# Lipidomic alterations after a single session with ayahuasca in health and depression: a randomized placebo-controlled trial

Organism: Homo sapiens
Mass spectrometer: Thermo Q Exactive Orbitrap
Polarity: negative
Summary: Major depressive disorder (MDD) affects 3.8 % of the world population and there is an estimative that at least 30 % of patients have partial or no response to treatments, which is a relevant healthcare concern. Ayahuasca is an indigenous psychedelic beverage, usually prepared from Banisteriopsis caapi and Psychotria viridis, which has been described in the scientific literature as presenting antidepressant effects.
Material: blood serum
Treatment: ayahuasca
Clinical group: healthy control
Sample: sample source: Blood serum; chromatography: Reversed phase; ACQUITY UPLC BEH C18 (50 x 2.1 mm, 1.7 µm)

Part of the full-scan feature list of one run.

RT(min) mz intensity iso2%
0.08 648.792 7.5e4 -
0.08 167.071 7.3e4 -
0.08 361.187 6.7e4 -
0.09 403.197 8.6e4 -
0.09 287.150 8.2e4 -
0.09 219.977 8.1e4 -
0.09 510.847 7.4e4 -
0.09 315.181 7.3e4 -
0.11 175.954 8.3e4 -
0.11 174.993 7.4e4 -
0.11 389.182 7.2e4 -
0.11 261.134 7.1e4 -
0.13 255.124 6.7e4 -
0.14 465.431 9.1e4 -
0.14 371.171 7.6e4 -
0.14 591.143 7.5e4 -
0.15 426.880 3.3e5 -
0.15 485.134 2.6e5 -
0.15 208.945 2.1e5 -
0.15 174.937 1.8e5 -
0.15 208.927 1.7e5 -
0.15 339.327 1.2e5 -
0.15 323.021 1.1e5 -
0.15 297.280 1.1e5 -
0.15 285.271 8.9e4 -
0.15 287.114 8.8e4 -
0.15 500.152 8.3e4 -
0.15 233.030 6.9e4 -
0.15 325.311 6.7e4 -
0.17 252.915 4.4e5 -
0.17 340.931 2.5e5 -
0.17 262.953 1.5e5 -
0.17 234.914 1.3e5 -
0.17 350.899 1.1e5 -
0.17 504.857 8.8e4 -
0.17 226.145 8.3e4 -
0.17 268.946 7.3e4 -
0.17 155.108 7.0e4 -
0.17 235.046 6.6e4 -
0.18 191.020 2.6e5 -
0.18 163.025 1.8e5 -
0.18 216.909 1.7e5 -
0.18 252.924 1.6e5 -
0.18 418.908 9.6e4 -
0.18 205.035 8.7e4 -
0.18 454.981 8.1e4 -
0.18 227.054 7.4e4 -
0.19 208.855 8.7e4 -
0.20 203.020 1.1e5 -
0.20 311.296 9.0e4 -
0.21 247.046 1.1e5 -
0.21 154.919 9.7e4 -
0.22 127.076 7.5e4 -
0.22 310.956 6.8e4 -
0.24 212.835 1.2e5 -
0.25 334.864 1.1e5 -
0.25 286.925 1.1e5 -
0.25 412.841 1.0e5 -
0.25 241.072 7.8e4 -
0.25 261.062 7.7e4 -
0.25 116.080 7.2e4 -
0.26 503.030 1.0e5 -
0.26 523.840 7.9e4 -
0.26 113.061 7.4e4 -
0.26 413.824 7.1e4 -
0.26 123.056 6.9e4 -
0.26 243.087 6.8e4 -
0.27 272.895 7.7e4 -
0.27 316.886 7.3e4 -
0.29 147.947 9.1e4 -
0.29 632.772 8.4e4 -
0.29 116.935 8.1e4 -
0.30 221.801 1.0e5 -
0.30 410.817 7.9e4 -
0.30 343.176 6.7e4 -
0.31 286.929 1.3e5 -
0.31 127.897 1.0e5 -
0.31 275.971 1.0e5 -
0.31 259.155 6.8e4 -
0.32 520.844 4.3e5 -
0.32 125.900 2.0e5 -
0.32 388.879 9.4e4 -
0.32 387.203 6.7e4 -
0.33 522.841 2.8e5 -
0.33 445.863 2.0e5 -
0.33 350.850 1.0e5 -
0.33 255.124 8.5e4 -
0.33 118.041 8.5e4 -
0.33 113.024 8.3e4 -
0.33 333.156 8.0e4 -
0.33 377.004 7.6e4 -
0.33 599.821 7.0e4 -
0.33 467.287 6.8e4 -
0.35 414.871 3.6e5 -
0.35 492.849 1.4e5 -
0.35 310.957 9.4e4 -
0.35 213.113 7.7e4 -
0.35 298.247 7.4e4 -
0.36 600.818 8.0e4 -
0.36 273.098 7.8e4 -
0.36 229.108 7.3e4 -
0.36 203.024 6.8e4 -
0.37 426.853 2.8e5 -
0.37 125.900 2.0e5 -
0.37 449.846 1.8e5 -
0.37 360.949 1.1e5 -
0.37 297.917 8.7e4 -
0.37 574.803 7.1e4 -
0.38 490.852 2.3e5 -
0.38 688.714 1.7e5 -
0.38 629.746 1.4e5 -
0.38 338.890 8.7e4 -
0.38 359.951 8.0e4 -
0.38 298.966 8.0e4 -
0.38 353.857 7.7e4 -
0.38 213.077 7.2e4 -
0.38 219.007 6.8e4 -
0.38 159.030 6.7e4 -
0.38 312.731 6.6e4 -
0.39 237.950 2.1e5 -
0.39 425.856 1.7e5 -
0.39 214.833 1.3e5 -
0.39 552.766 1.1e5 -
0.39 504.831 1.0e5 -
0.39 350.873 9.2e4 -
0.39 117.019 8.8e4 -
0.39 568.829 7.7e4 -
0.39 472.842 7.3e4 -
0.41 406.936 2.7e5 41
0.41 610.790 1.2e5 -
0.41 470.828 1.0e5 -
0.41 353.949 6.6e4 -
0.42 330.956 3.6e5 -
0.42 378.941 7.9e4 -
0.43 550.769 3.1e5 -
0.43 236.953 2.7e5 -
0.43 572.805 2.1e5 -
0.43 376.944 1.6e5 -
0.43 223.029 7.7e4 -
0.43 192.959 7.0e4 -
0.43 414.822 6.6e4 -
0.44 240.059 7.2e4 -
0.45 494.828 1.4e5 -
0.45 334.938 1.2e5 -
0.45 394.863 1.1e5 -
0.45 766.690 8.9e4 -
0.45 155.108 7.7e4 -
0.45 818.587 6.6e4 -
0.47 172.965 1.0e5 -
0.47 282.948 8.6e4 -
0.47 237.958 7.1e4 -
0.48 316.926 1.1e5 -
0.48 218.963 1.0e5 -
0.48 296.920 9.2e4 -
0.48 276.969 8.3e4 -
0.49 628.747 2.5e5 -
0.49 512.839 1.8e5 -
0.49 519.240 1.3e5 -
0.49 453.872 7.0e4 -
0.50 393.904 3.6e5 -
0.50 451.875 2.0e5 -
0.50 547.863 1.9e5 -
0.50 149.061 7.8e4 -
0.52 295.920 4.2e5 -
0.52 190.895 1.2e5 -
0.52 452.873 1.1e5 -
0.52 172.950 9.3e4 -
0.52 529.853 7.3e4 -
0.52 436.929 6.6e4 -
0.53 188.898 1.9e5 -
0.53 436.858 1.1e5 -
0.53 230.935 9.9e4 -
0.54 401.218 8.9e4 -
0.54 187.134 7.5e4 -
0.55 433.955 1.5e5 -
0.55 357.974 6.6e4 -
0.56 385.971 1.6e5 -
0.56 172.966 9.7e4 -
0.56 467.287 8.1e4 -
0.56 142.012 7.5e4 -
0.58 356.977 1.1e5 -
0.58 452.072 1.1e5 -
0.58 573.805 9.7e4 -
0.58 405.286 9.6e4 -
0.58 489.248 8.3e4 -
0.59 130.992 2.0e5 -
0.59 125.900 1.7e5 -
0.59 546.259 1.6e5 -
0.59 382.029 1.1e5 -
0.59 654.809 1.1e5 -
0.60 375.894 2.1e5 -
0.60 376.891 1.2e5 -
0.60 392.851 6.6e4 -
0.61 307.993 2.9e5 -
0.61 141.011 1.6e5 -
0.61 458.010 1.5e5 -
0.61 332.884 1.1e5 -
0.61 225.796 8.2e4 -
0.61 203.023 7.3e4 -
0.63 381.033 1.7e5 -
